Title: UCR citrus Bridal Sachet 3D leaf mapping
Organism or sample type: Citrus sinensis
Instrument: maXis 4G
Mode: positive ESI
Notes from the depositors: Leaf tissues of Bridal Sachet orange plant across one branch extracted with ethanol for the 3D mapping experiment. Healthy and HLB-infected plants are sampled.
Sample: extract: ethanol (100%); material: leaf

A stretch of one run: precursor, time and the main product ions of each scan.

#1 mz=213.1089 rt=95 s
84.0821 3, 97.0190 2, 100.0761 4, 109.0276 4, 125.9861 4, 127.0768 3, 151.1087 2, 200.0509 3, 213.1090 100

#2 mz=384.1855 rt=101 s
123.1157 7, 145.0277 36, 145.0478 8, 149.0584 17, 177.0535 100, 207.1343 8, 222.1143 6, 230.1069 6, 245.0996 12, 263.1092 6

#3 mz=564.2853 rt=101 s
89.0585 26, 145.0344 24, 177.0554 85, 177.1091 24, 291.0319 55, 313.0664 60, 339.1973 22, 385.2124 89, 386.2050 28, 564.2842 100

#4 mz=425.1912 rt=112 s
121.0638 5, 124.0415 5, 147.0902 10, 161.0926 6, 189.1016 8, 248.1544 6, 281.1464 5, 363.1920 6, 423.1690 7, 425.1907 100

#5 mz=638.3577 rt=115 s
89.0619 30, 133.0907 11, 273.1165 11, 371.2237 12, 372.2371 10, 459.2787 99, 460.2835 32, 597.2789 15, 636.2376 13, 638.3655 100

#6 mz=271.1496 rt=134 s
150.9900 4, 163.0667 4, 186.0016 4, 227.0567 6, 230.1634 4, 237.0320 3, 247.0853 10, 254.0538 4, 260.9872 3, 271.1504 100

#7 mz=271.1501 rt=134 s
127.0091 2, 127.0360 3, 147.0608 3, 191.0192 2, 205.0439 5, 215.0179 2, 247.0812 2, 265.0966 2, 269.0834 3, 271.1506 100

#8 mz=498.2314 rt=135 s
121.0996 8, 149.0983 8, 170.0820 12, 350.1398 10, 480.2222 19, 481.2280 8, 484.2462 8, 495.2780 12, 496.2684 8, 498.2309 100

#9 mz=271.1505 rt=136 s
98.9732 2, 121.1003 2, 145.0982 2, 150.1051 2, 229.0603 2, 233.0258 2, 252.1060 2, 265.0824 2, 269.1281 2, 271.1505 100

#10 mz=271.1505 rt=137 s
112.9872 1, 117.9501 1, 163.0328 1, 164.0836 2, 191.0150 1, 229.0760 2, 230.0506 2, 247.0863 2, 261.0983 1, 271.1496 100

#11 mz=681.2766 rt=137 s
140.0660 29, 160.0711 19, 259.1072 30, 301.1191 63, 319.1253 40, 337.1416 100, 338.1438 31, 391.1306 20, 526.2213 21, 681.2695 27

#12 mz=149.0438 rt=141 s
133.0080 13, 149.0438 100
